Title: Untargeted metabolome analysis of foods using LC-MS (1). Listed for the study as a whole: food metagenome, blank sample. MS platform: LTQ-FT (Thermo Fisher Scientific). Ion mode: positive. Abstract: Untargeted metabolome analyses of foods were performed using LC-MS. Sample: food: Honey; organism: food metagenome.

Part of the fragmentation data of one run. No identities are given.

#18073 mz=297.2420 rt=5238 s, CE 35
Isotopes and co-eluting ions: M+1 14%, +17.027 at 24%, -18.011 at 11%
mz=123.021; rel=1.7 | mz=137.016; rel=1.9 | mz=138.835; rel=2.7 | mz=149.191; rel=1.3 | mz=183.007; rel=2.4 | mz=197.156; rel=6.7 | mz=209.123; rel=1.6 | mz=211.113; rel=2.3 |
mz=221.114; rel=3.8 | mz=225.049; rel=3.5 | mz=233.129; rel=2.6 | mz=237.263; rel=5.2 | mz=239.090; rel=10.9 | mz=243.211; rel=1.8 | mz=253.181; rel=1.4 | mz=255.289; rel=2.4 |
mz=256.182; rel=1.1 | mz=257.152; rel=1.8 | mz=261.155; rel=8.8 | mz=276.049; rel=1.3 | mz=279.289; rel=100.0 | mz=288.129; rel=5.7

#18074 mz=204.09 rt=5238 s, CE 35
mz=83.974; rel=1.4 | mz=84.903; rel=1.3 | mz=95.876; rel=18.8 | mz=97.007; rel=3.7 | mz=107.915; rel=1.2 | mz=113.973; rel=70.0 | mz=125.945; rel=22.1 | mz=126.968; rel=1.9 |
mz=138.011; rel=34.7 | mz=143.924; rel=20.0 | mz=144.998; rel=2.9 | mz=149.985; rel=8.2 | mz=156.062; rel=18.9 | mz=162.088; rel=3.0 | mz=162.963; rel=1.0 | mz=168.024; rel=100.0 |
mz=185.990; rel=34.6

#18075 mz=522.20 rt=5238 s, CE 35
mz=439.249; rel=25.8 | mz=461.914; rel=82.9 | mz=486.716; rel=100.0 | mz=504.317; rel=51.6

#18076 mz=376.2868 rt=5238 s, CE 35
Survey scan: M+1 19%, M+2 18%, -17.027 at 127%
mz=119.898; rel=2.4 | mz=120.859; rel=4.5 | mz=134.065; rel=3.8 | mz=138.989; rel=2.7 | mz=149.901; rel=3.0 | mz=151.870; rel=9.2 | mz=153.982; rel=5.9 | mz=180.840; rel=2.7 |
mz=185.131; rel=6.5 | mz=188.195; rel=2.8 | mz=193.112; rel=4.8 | mz=199.091; rel=5.3 | mz=201.147; rel=3.1 | mz=211.266; rel=2.8 | mz=223.747; rel=2.8 | mz=224.823; rel=5.3 |
mz=253.029; rel=3.1 | mz=255.075; rel=2.7 | mz=256.141; rel=9.4 | mz=260.014; rel=2.2 | mz=263.177; rel=2.4 | mz=270.063; rel=2.7 | mz=277.010; rel=3.8 | mz=285.191; rel=3.1 |
mz=293.100; rel=4.5 | mz=302.223; rel=2.3 | mz=305.305; rel=2.2 | mz=320.203; rel=4.3 | mz=323.308; rel=6.0 | mz=326.650; rel=4.2 | mz=327.393; rel=33.3 | mz=330.326; rel=9.4 |
mz=340.180; rel=12.8 | mz=341.305; rel=100.0 | mz=358.249; rel=41.2 | mz=359.172; rel=43.2

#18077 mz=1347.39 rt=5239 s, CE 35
mz=491.176; rel=44.7 | mz=944.497; rel=46.4 | mz=1030.678; rel=29.0 | mz=1078.930; rel=39.9 | mz=1302.503; rel=100.0

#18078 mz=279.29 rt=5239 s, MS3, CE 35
mz=81.108; rel=3.2 | mz=94.990; rel=6.1 | mz=96.917; rel=3.0 | mz=106.826; rel=6.8 | mz=109.168; rel=19.3 | mz=120.982; rel=4.5 | mz=123.108; rel=11.4 | mz=124.901; rel=6.1 |
mz=133.179; rel=4.2 | mz=135.095; rel=7.7 | mz=136.901; rel=3.3 | mz=141.356; rel=7.1 | mz=146.930; rel=3.4 | mz=149.100; rel=18.9 | mz=161.256; rel=5.5 | mz=169.249; rel=3.2 |
mz=173.064; rel=11.2 | mz=175.385; rel=4.2 | mz=176.891; rel=5.7 | mz=179.219; rel=6.5 | mz=182.943; rel=40.8 | mz=185.031; rel=8.7 | mz=203.214; rel=10.6 | mz=207.244; rel=4.1 |
mz=209.197; rel=7.1 | mz=219.519; rel=5.6 | mz=221.232; rel=51.4 | mz=223.433; rel=3.4 | mz=233.509; rel=14.7 | mz=234.332; rel=3.0 | mz=235.381; rel=3.7 | mz=237.166; rel=22.6 |
mz=243.169; rel=54.5 | mz=249.222; rel=11.8 | mz=251.164; rel=14.8 | mz=261.277; rel=100.0

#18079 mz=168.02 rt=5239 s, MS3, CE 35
mz=79.957; rel=2.1 | mz=95.980; rel=2.9 | mz=97.938; rel=4.3 | mz=109.850; rel=100.0 | mz=122.031; rel=9.4 | mz=124.120; rel=6.0 | mz=126.045; rel=58.8 | mz=126.974; rel=18.8 |
mz=138.003; rel=32.0 | mz=140.074; rel=3.7 | mz=149.478; rel=12.7 | mz=150.078; rel=89.4

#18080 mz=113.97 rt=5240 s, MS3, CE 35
mz=72.205; rel=1.5 | mz=95.948; rel=100.0

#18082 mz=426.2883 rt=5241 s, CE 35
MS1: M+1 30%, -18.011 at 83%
mz=281.219; rel=17.7 | mz=332.138; rel=8.2 | mz=357.379; rel=66.0 | mz=366.143; rel=55.0 | mz=371.930; rel=12.4 | mz=378.265; rel=23.6 | mz=386.127; rel=9.1 | mz=408.416; rel=100.0 |
mz=409.737; rel=30.8

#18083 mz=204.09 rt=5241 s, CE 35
mz=68.081; rel=1.0 | mz=83.988; rel=1.4 | mz=95.938; rel=22.7 | mz=96.943; rel=2.3 | mz=113.914; rel=73.8 | mz=126.007; rel=31.2 | mz=127.019; rel=1.9 | mz=137.964; rel=34.8 |
mz=144.014; rel=19.5 | mz=150.035; rel=8.4 | mz=155.990; rel=20.7 | mz=162.158; rel=3.8 | mz=162.852; rel=1.0 | mz=167.916; rel=100.0 | mz=186.050; rel=39.0

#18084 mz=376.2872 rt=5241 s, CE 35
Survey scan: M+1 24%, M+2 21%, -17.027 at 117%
mz=159.061; rel=2.5 | mz=162.833; rel=1.3 | mz=169.029; rel=3.8 | mz=193.034; rel=5.5 | mz=195.139; rel=1.7 | mz=207.022; rel=2.5 | mz=223.119; rel=3.1 | mz=256.084; rel=6.1 |
mz=277.215; rel=5.7 | mz=309.077; rel=2.5 | mz=323.032; rel=11.0 | mz=327.064; rel=20.9 | mz=329.870; rel=5.1 | mz=332.210; rel=1.2 | mz=339.960; rel=5.5 | mz=341.281; rel=100.0 |
mz=342.405; rel=1.8 | mz=345.219; rel=5.8 | mz=357.978; rel=19.1 | mz=359.149; rel=10.2

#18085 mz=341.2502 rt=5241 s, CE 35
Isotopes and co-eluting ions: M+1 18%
mz=109.122; rel=1.5 | mz=111.094; rel=1.8 | mz=122.956; rel=1.0 | mz=142.985; rel=1.1 | mz=151.036; rel=1.9 | mz=165.165; rel=1.1 | mz=241.179; rel=1.9 | mz=247.107; rel=3.6 |
mz=249.235; rel=2.3 | mz=253.212; rel=1.5 | mz=270.947; rel=1.4 | mz=289.059; rel=1.7 | mz=294.159; rel=2.8 | mz=301.257; rel=2.7 | mz=307.253; rel=9.3 | mz=308.135; rel=1.0 |
mz=312.154; rel=1.6 | mz=323.153; rel=2.0 | mz=325.237; rel=100.0 | mz=326.164; rel=6.0
